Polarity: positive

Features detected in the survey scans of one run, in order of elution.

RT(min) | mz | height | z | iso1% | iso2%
14.30 | 139.991 | 6.3e1 | - | - | -
14.31 | 241.885 | 2.6e1 | - | - | -
14.31 | 590.562 | 2.5e1 | - | - | -
14.32 | 146.994 | 9.5e0 | - | - | -
14.32 | 143.964 | 8.9e1 | - | - | -
14.32 | 256.918 | 1.7e1 | - | - | -
14.32 | 454.487 | 1.4e1 | - | - | -
14.32 | 157.000 | 9.1e0 | - | - | -
14.35 | 512.496 | 1.3e1 | - | - | -
14.35 | 188.967 | 1.1e1 | - | - | -
14.36 | 140.999 | 4.8e1 | - | - | -
14.36 | 583.580 | 1.2e1 | - | - | -
14.38 | 568.550 | 1.6e1 | - | - | -
14.38 | 146.976 | 1.6e1 | - | - | -
14.38 | 493.475 | 1.3e1 | - | - | -
14.38 | 158.957 | 2.6e1 | - | - | -
14.38 | 586.516 | 1.9e1 | - | - | -
14.39 | 112.516 | 4.6e1 | - | - | -
14.39 | 466.445 | 3.1e1 | - | - | -
14.39 | 165.989 | 1.8e1 | - | - | -
14.39 | 146.982 | 1.6e1 | - | - | -
14.41 | 112.523 | 3.9e1 | - | - | -
14.41 | 185.982 | 1.4e1 | - | - | -
14.42 | 624.634 | 1.5e1 | - | - | -
14.43 | 195.987 | 2.3e1 | - | - | -
14.43 | 497.515 | 1.4e1 | - | - | -
14.43 | 100.511 | 6.5e1 | - | - | -
14.43 | 414.414 | 7.0e0 | - | - | -
14.44 | 504.454 | 2.5e1 | - | - | -
14.44 | 530.445 | 1.7e1 | - | - | -
14.44 | 488.419 | 1.5e1 | - | - | -
14.44 | 110.522 | 1.2e1 | - | - | -
14.45 | 113.017 | 4.8e1 | - | - | -
14.45 | 478.427 | 2.5e1 | - | - | -
14.45 | 498.499 | 1.7e1 | - | - | -
14.45 | 114.019 | 1.5e1 | - | - | -
14.45 | 341.259 | 7.1e0 | - | - | -
14.46 | 480.461 | 4.5e1 | - | - | -
14.46 | 618.575 | 1.8e1 | - | - | -
14.46 | 686.656 | 1.8e1 | - | - | -
14.47 | 560.511 | 2.1e1 | - | - | -
14.48 | 508.484 | 3.7e1 | - | - | -
14.48 | 476.425 | 1.8e1 | - | - | -
14.49 | 142.987 | 2.7e1 | - | - | -
14.49 | 258.901 | 1.4e1 | - | - | -
14.49 | 578.544 | 2.7e1 | - | - | -
14.49 | 534.489 | 2.6e1 | - | - | -
14.51 | 185.992 | 1.7e1 | - | - | -
14.51 | 188.981 | 1.2e1 | - | - | -
14.53 | 457.325 | 1.6e1 | - | - | -
14.53 | 113.965 | 1.4e1 | - | - | -
14.53 | 626.540 | 1.0e1 | - | - | -
14.54 | 101.068 | 4.3e1 | - | - | -
14.54 | 634.625 | 2.1e1 | - | - | -
14.54 | 183.961 | 2.0e1 | - | - | -
14.54 | 438.415 | 1.6e1 | - | - | -
14.54 | 440.419 | 1.9e1 | - | - | -
14.55 | 241.884 | 3.4e1 | - | - | -
14.56 | 112.522 | 4.6e1 | - | - | -
14.56 | 355.271 | 1.9e1 | - | - | -
14.57 | 656.626 | 2.2e1 | - | - | -
14.57 | 597.507 | 7.1e0 | - | - | -
14.58 | 523.502 | 1.8e1 | - | - | -
14.58 | 195.986 | 1.3e1 | - | - | -
14.58 | 488.428 | 1.0e1 | - | - | -
14.60 | 139.990 | 5.9e1 | - | - | -
14.60 | 607.619 | 1.6e1 | - | - | -
14.61 | 466.436 | 3.2e1 | - | - | -
14.61 | 662.641 | 2.9e1 | - | - | -
14.62 | 548.525 | 4.6e1 | - | - | -
14.62 | 114.018 | 1.8e1 | - | - | -
14.62 | 165.999 | 1.7e1 | - | - | -
14.63 | 111.521 | 7.3e1 | - | - | -
14.63 | 100.511 | 6.9e1 | - | - | -
14.63 | 113.017 | 4.6e1 | - | - | -
14.63 | 624.621 | 2.6e1 | - | - | -
14.64 | 608.654 | 3.3e1 | - | - | -
14.65 | 606.583 | 4.7e1 | - | - | -
14.65 | 692.441 | 7.2e0 | - | - | -
14.65 | 145.957 | 3.5e1 | - | - | -
14.65 | 483.458 | 1.9e1 | - | - | -
14.68 | 582.553 | 2.2e1 | - | - | -
14.69 | 493.458 | 1.9e1 | - | - | -
14.69 | 591.579 | 1.5e1 | - | - | -
14.70 | 139.994 | 6.2e1 | - | - | -
14.70 | 534.509 | 5.3e1 | - | - | -
14.70 | 649.638 | 2.2e1 | - | - | -
14.70 | 600.510 | 1.7e1 | - | - | -
14.71 | 482.471 | 5.5e1 | - | - | -
14.72 | 100.013 | 1.9e1 | - | - | -
14.73 | 468.461 | 3.6e1 | - | - | -
14.73 | 556.581 | 2.2e1 | - | - | -
14.74 | 604.579 | 4.8e1 | 1 | 50 | -
14.74 | 558.488 | 2.8e1 | - | - | -
14.75 | 562.541 | 4.8e1 | - | - | -
14.75 | 602.554 | 3.2e1 | - | - | -
14.75 | 585.560 | 1.1e1 | - | - | -
14.76 | 574.531 | 4.5e1 | - | - | -
14.76 | 504.461 | 2.9e1 | - | - | -
14.76 | 183.960 | 2.7e1 | - | - | -
14.76 | 100.010 | 1.8e1 | - | - | -
14.77 | 732.455 | 9.3e1 | - | - | -
14.77 | 525.528 | 2.8e1 | - | - | -
14.78 | 111.520 | 7.8e1 | - | - | -
14.78 | 590.563 | 5.2e1 | - | - | -
14.79 | 634.637 | 4.9e1 | - | - | -
14.80 | 505.482 | 2.1e1 | - | - | -
14.80 | 165.988 | 1.3e1 | - | - | -
14.80 | 101.507 | 1.1e1 | - | - | -
14.81 | 726.488 | 2.1e1 | - | - | -
14.81 | 146.978 | 1.5e1 | - | - | -
14.81 | 186.978 | 8.0e1 | - | - | -
14.81 | 536.497 | 5.8e1 | - | - | -
14.81 | 518.467 | 4.6e1 | - | - | -
14.81 | 678.637 | 1.9e1 | - | - | -
14.82 | 508.482 | 6.7e1 | - | - | -
14.82 | 691.493 | 2.7e1 | - | - | -
14.82 | 567.576 | 2.5e1 | - | - | -
14.83 | 494.481 | 7.1e1 | 1 | 34 | -
14.83 | 622.602 | 4.2e1 | - | - | -
14.84 | 498.504 | 4.2e1 | - | - | -
14.86 | 140.998 | 6.0e1 | - | - | -
14.86 | 532.489 | 5.7e1 | - | - | -
14.86 | 464.401 | 2.1e1 | - | - | -
14.87 | 620.610 | 5.3e1 | - | - | -
14.87 | 554.552 | 5.9e1 | - | - | -
14.87 | 614.510 | 1.7e1 | - | - | -
14.88 | 550.538 | 7.6e1 | - | - | -
14.88 | 112.519 | 5.4e1 | - | - | -
14.88 | 535.503 | 4.2e1 | - | - | -
14.89 | 610.618 | 5.1e1 | - | - | -
14.89 | 221.990 | 9.8e0 | - | - | -
14.90 | 186.980 | 9.3e1 | - | - | -
14.90 | 562.552 | 7.0e1 | - | - | -
14.90 | 547.541 | 2.2e1 | - | - | -
14.90 | 645.597 | 1.7e1 | - | - | -
14.91 | 143.965 | 8.6e1 | - | - | -
14.91 | 565.552 | 3.7e1 | - | - | -
14.92 | 570.477 | 2.1e1 | - | - | -
14.93 | 633.634 | 2.6e1 | - | - | -
14.94 | 492.446 | 4.2e1 | - | - | -
14.94 | 676.702 | 2.9e1 | - | - | -
14.95 | 616.584 | 4.8e1 | - | - | -
14.95 | 583.581 | 2.8e1 | - | - | -
14.96 | 560.514 | 6.3e1 | - | - | -
14.96 | 574.536 | 4.7e1 | - | - | -
14.97 | 536.518 | 9.1e1 | - | - | -
14.97 | 550.539 | 8.6e1 | - | - | -
14.98 | 704.725 | 1.9e1 | - | - | -
14.98 | 558.504 | 4.3e1 | - | - | -
14.98 | 137.971 | 1.6e1 | - | - | -
14.99 | 580.561 | 6.4e1 | - | - | -
14.99 | 586.541 | 3.9e1 | - | - | -
14.99 | 593.581 | 3.5e1 | - | - | -
15.00 | 538.532 | 9.4e1 | - | - | -
15.00 | 626.566 | 2.0e1 | - | - | -
15.00 | 304.901 | 1.2e1 | - | - | -
15.01 | 624.638 | 5.8e1 | - | - | -
15.01 | 140.951 | 1.7e1 | - | - | -
15.03 | 618.596 | 6.4e1 | - | - | -
15.03 | 601.572 | 2.1e1 | - | - | -
15.03 | 464.443 | 2.0e1 | - | - | -
15.04 | 101.073 | 9.1e1 | - | - | -
15.04 | 594.590 | 7.7e1 | - | - | -
15.04 | 512.514 | 6.6e1 | - | - | -
15.04 | 633.612 | 4.0e1 | - | - | -
15.04 | 702.669 | 2.2e1 | - | - | -
15.04 | 478.444 | 2.2e1 | - | - | -
15.04 | 722.682 | 1.7e1 | - | - | -
15.05 | 608.603 | 6.9e1 | - | - | -
15.05 | 146.979 | 4.6e1 | - | - | -
15.05 | 113.968 | 3.8e1 | - | - | -
15.05 | 101.019 | 2.5e1 | - | - | -
15.07 | 520.490 | 9.2e1 | - | - | -
15.07 | 684.660 | 2.6e1 | - | - | -
15.07 | 153.964 | 1.8e1 | - | - | -
15.08 | 115.968 | 3.4e1 | - | - | -
15.08 | 649.640 | 3.3e1 | - | - | -
15.08 | 561.506 | 3.1e1 | - | - | -
15.09 | 576.562 | 8.0e1 | - | - | -
15.09 | 662.640 | 6.3e1 | - | - | -
15.09 | 101.508 | 3.4e1 | - | - | -
15.09 | 622.615 | 8.4e1 | - | - | -
15.09 | 188.978 | 2.5e1 | - | - | -
15.10 | 678.722 | 3.5e1 | - | - | -
15.10 | 783.582 | 1.5e1 | - | - | -
15.11 | 644.621 | 5.6e1 | - | - | -
15.11 | 523.509 | 5.1e1 | - | - | -
15.12 | 604.582 | 7.9e1 | - | - | -
15.12 | 155.000 | 1.9e1 | - | - | -
15.12 | 457.335 | 1.5e1 | - | - | -
15.13 | 101.072 | 8.6e1 | - | - | -
15.14 | 632.618 | 6.4e1 | - | - | -
15.14 | 621.586 | 3.5e1 | - | - | -
15.14 | 111.597 | 1.4e1 | - | - | -
15.14 | 588.541 | 6.8e1 | - | - | -
15.14 | 498.505 | 6.7e1 | - | - | -
15.14 | 535.497 | 6.2e1 | - | - | -
15.14 | 650.641 | 5.5e1 | - | - | -
15.14 | 600.531 | 4.3e1 | - | - | -
